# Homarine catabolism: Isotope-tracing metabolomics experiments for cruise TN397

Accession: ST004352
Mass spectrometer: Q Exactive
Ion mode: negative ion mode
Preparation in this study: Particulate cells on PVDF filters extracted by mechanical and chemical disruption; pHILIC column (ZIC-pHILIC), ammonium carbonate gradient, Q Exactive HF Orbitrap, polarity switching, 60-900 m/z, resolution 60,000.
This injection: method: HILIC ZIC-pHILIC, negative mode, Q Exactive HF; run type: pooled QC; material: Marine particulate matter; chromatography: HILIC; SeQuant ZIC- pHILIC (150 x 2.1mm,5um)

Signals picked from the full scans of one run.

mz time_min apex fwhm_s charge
227.1451 1.59 5.0e4 6 -
199.0618 1.59 5.0e4 14 -
132.0387 1.59 4.8e4 8 -
106.0972 1.59 4.5e4 7 -
159.0067 1.61 2.2e5 7 -
214.9684 1.61 2.1e5 6 -
198.0589 1.61 9.9e4 11 -
114.9352 1.61 9.1e4 40 -
151.0392 1.61 8.8e4 20 -
115.0056 1.61 6.9e4 58 -
197.0816 1.62 4.4e5 8 -
165.0403 1.62 1.4e5 10 -
157.0101 1.62 1.3e5 4 -
201.1493 1.62 1.1e5 8 -
203.0932 1.62 7.1e4 60 -
134.0462 1.62 5.0e4 8 -
242.1763 1.64 3.3e5 8 -
153.0913 1.64 6.5e4 23 -
329.1247 1.65 8.3e4 8 -
126.0299 1.65 6.8e4 14 -
110.0712 1.65 5.6e4 5 -
171.1020 1.67 4.1e5 12 -
145.0862 1.67 1.8e5 6 -
261.1279 1.67 6.8e4 9 -
96.0192 1.67 6.2e4 17 -
263.1404 1.67 5.3e4 8 -
127.0755 1.69 9.7e4 7 -
185.0272 1.69 8.5e4 4 -
239.1400 1.69 7.2e4 62 -
249.0472 1.69 5.0e4 12 -
181.0865 1.69 4.5e4 8 -
229.1557 1.70 1.9e5 8 -
96.0444 1.70 6.7e4 18 -
225.0769 1.70 6.0e4 10 -
76.9868 1.72 5.1e5 13 -
112.9846 1.72 1.9e5 5 -
90.9702 1.72 4.5e4 7 -
227.0923 1.73 4.1e5 8 -
112.0142 1.73 5.8e4 7 -
300.1925 1.73 5.7e4 11 -
139.9372 1.73 5.0e4 7 -
300.1820 1.75 2.4e5 7 -
139.0504 1.75 9.3e4 32 -
99.0077 1.75 8.9e4 8 -
147.0838 1.75 7.7e4 7 -
189.0889 1.75 6.5e4 8 -
223.0973 1.75 6.2e4 7 -
91.0389 1.75 5.9e4 11 -
152.0345 1.75 5.3e4 17 -
125.0597 1.75 4.4e4 7 -
135.0191 1.75 4.3e4 14 -
117.0195 1.76 9.8e4 15 -
66.0166 1.76 7.1e4 10 -
122.0714 1.78 1.1e5 41 -
228.1605 1.78 8.2e4 6 -
187.1334 1.78 6.6e4 7 -
146.0240 1.78 5.1e4 5 -
200.0574 1.78 4.8e4 24 -
141.0911 1.78 4.5e4 8 -
154.0615 1.78 4.4e4 23 -
178.0616 1.78 4.3e4 16 -
103.0291 1.78 4.2e4 13 -
255.0876 1.79 2.8e5 6 -
224.9848 1.79 1.9e5 7 -
160.0835 1.79 8.8e4 10 -
119.0492 1.79 6.7e4 14 -
79.9562 1.81 4.8e4 17 -
137.0235 1.82 2.4e5 6 -
129.0547 1.82 2.3e5 13 -
199.0067 1.82 1.0e5 6 -
179.0379 1.82 7.7e4 6 -
165.0551 1.82 5.5e4 15 -
122.0542 1.82 4.3e4 6 -
183.1021 1.84 1.8e5 6 -
61.0042 1.84 1.3e5 36 -
107.0491 1.84 6.8e4 18 -
143.0705 1.84 4.9e4 5 -
185.0461 1.84 4.3e4 6 -
180.0331 1.86 8.8e4 6 -
287.1291 1.86 7.8e4 9 -
375.1303 1.86 6.5e4 11 -
165.0914 1.86 5.9e4 8 -
61.0430 1.86 5.4e4 5 -
163.0393 1.87 1.3e5 6 -
125.0711 1.87 6.9e4 79 -
172.0703 1.87 6.0e4 12 -
137.0540 1.87 5.4e4 6 -
215.1047 1.87 5.1e4 12 -
164.0571 1.87 5.0e4 41 -
227.1050 1.87 5.0e4 9 -
109.9409 1.87 4.8e4 17 -
122.0349 1.89 4.9e5 36 -
159.0669 1.89 4.7e5 38 -
157.0512 1.89 4.7e5 87 -
186.0779 1.89 3.9e5 60 1
93.0083 1.89 3.8e5 38 -
138.0664 1.89 3.8e5 39 -
96.0556 1.89 3.6e5 34 -
134.0714 1.89 2.5e5 25 -
121.0397 1.89 2.5e5 13 -
162.0777 1.89 2.0e5 26 -
123.0666 1.89 1.8e5 6 -
174.0779 1.89 1.6e5 44 -
305.1246 1.89 1.4e5 7 -
213.0890 1.89 1.3e5 6 -
164.0823 1.89 1.2e5 61 -
94.0399 1.89 1.2e5 6 -
61.0041 1.89 1.2e5 26 -
191.0933 1.89 9.3e4 8 -
169.0507 1.89 8.8e4 16 -
215.0927 1.89 8.0e4 10 -
196.0624 1.89 7.5e4 18 -
187.0732 1.89 7.4e4 27 -
176.0824 1.89 7.3e4 45 -
237.0894 1.89 6.8e4 12 -
218.1047 1.89 5.9e4 22 -
243.1000 1.89 5.5e4 26 -
187.0978 1.89 5.3e4 21 -
147.0556 1.89 5.1e4 14 -
149.0542 1.89 4.3e4 17 -
152.0821 1.89 4.2e4 12 -
98.9547 1.90 3.5e5 8 -
184.0624 1.90 1.5e5 7 -
201.0890 1.90 7.9e4 47 -
131.0434 1.90 7.2e4 26 -
230.1047 1.90 7.2e4 35 -
159.1019 1.90 6.8e4 9 -
193.0727 1.90 5.9e4 15 -
151.0505 1.90 5.2e4 17 -
158.0351 1.90 4.5e4 9 -
138.0187 1.92 1.5e5 7 -
110.0355 1.93 3.0e5 7 -
248.7663 1.93 4.2e4 6 -
131.0704 1.95 3.9e5 6 -
213.0436 1.95 1.2e5 4 -
219.0522 1.95 1.1e5 5 -
221.1545 1.95 6.8e4 12 -
113.0598 1.95 6.5e4 8 -
241.0718 1.95 6.2e4 7 -
74.9926 1.95 6.1e4 12 -
139.0029 1.95 5.2e4 5 -
80.0106 1.95 5.0e4 20 -
135.9441 1.96 5.4e5 69 -
210.0783 1.98 1.2e5 5 -
199.1048 1.98 7.6e4 25 -
211.0734 1.98 6.5e4 33 -
116.0244 1.99 2.9e5 24 -
104.0243 1.99 1.6e5 14 -
110.0713 1.99 6.7e4 21 -
137.0711 1.99 5.8e4 19 -
66.0166 1.99 5.4e4 21 -
116.0342 1.99 4.7e4 18 -
245.1033 2.01 1.7e5 9 -
173.1178 2.01 1.7e5 6 -
157.0862 2.01 1.4e5 20 -
227.1397 2.01 8.3e4 18 -
431.2444 2.01 6.9e4 14 -
178.0616 2.01 5.3e4 27 -
127.0391 2.01 5.1e4 18 -
122.0349 2.02 5.0e5 13 -
143.0704 2.02 1.2e5 18 -
149.0825 2.02 8.6e4 64 -
291.1089 2.02 7.2e4 11 -
108.0445 2.02 6.9e4 30 -
141.0185 2.02 6.7e4 6 -
134.0544 2.02 6.5e4 9 -
93.0275 2.02 6.5e4 38 -
123.0302 2.02 5.4e4 19 -
61.0080 2.02 5.3e4 23 -
215.1180 2.04 1.4e5 10 2
293.1511 2.04 5.4e4 6 -
164.0651 2.04 4.8e4 5 -
398.2102 2.04 4.7e4 11 -
191.0571 2.05 4.5e4 7 -
169.0864 2.07 6.7e4 36 -
222.9700 2.07 5.3e4 15 -
74.9927 2.07 5.0e4 8 -
115.0391 2.08 2.2e5 6 -
61.0040 2.08 8.2e4 8 -
237.0894 2.08 5.8e4 10 -
148.0701 2.08 4.9e4 17 -
124.0588 2.08 4.4e4 15 -
149.0541 2.08 4.2e4 9 -
215.0095 2.10 5.2e4 7 -
151.0392 2.11 2.8e5 7 -
136.0156 2.11 7.8e4 6 -
87.0440 2.13 3.7e5 78 -
193.1078 2.13 1.7e5 6 -
162.9022 2.13 1.5e5 6 -
164.8992 2.13 1.1e5 7 -
105.0546 2.13 9.2e4 5 -
235.1090 2.13 8.2e4 11 -
336.3279 2.13 8.0e4 44 -
134.0463 2.13 5.1e4 6 -
132.0194 2.13 4.9e4 15 -
99.0553 2.14 7.4e4 28 -
97.0033 2.14 6.0e4 28 -
238.1277 2.16 5.6e4 35 -
227.2016 2.16 4.4e4 11 -
227.0925 2.17 6.1e4 18 -
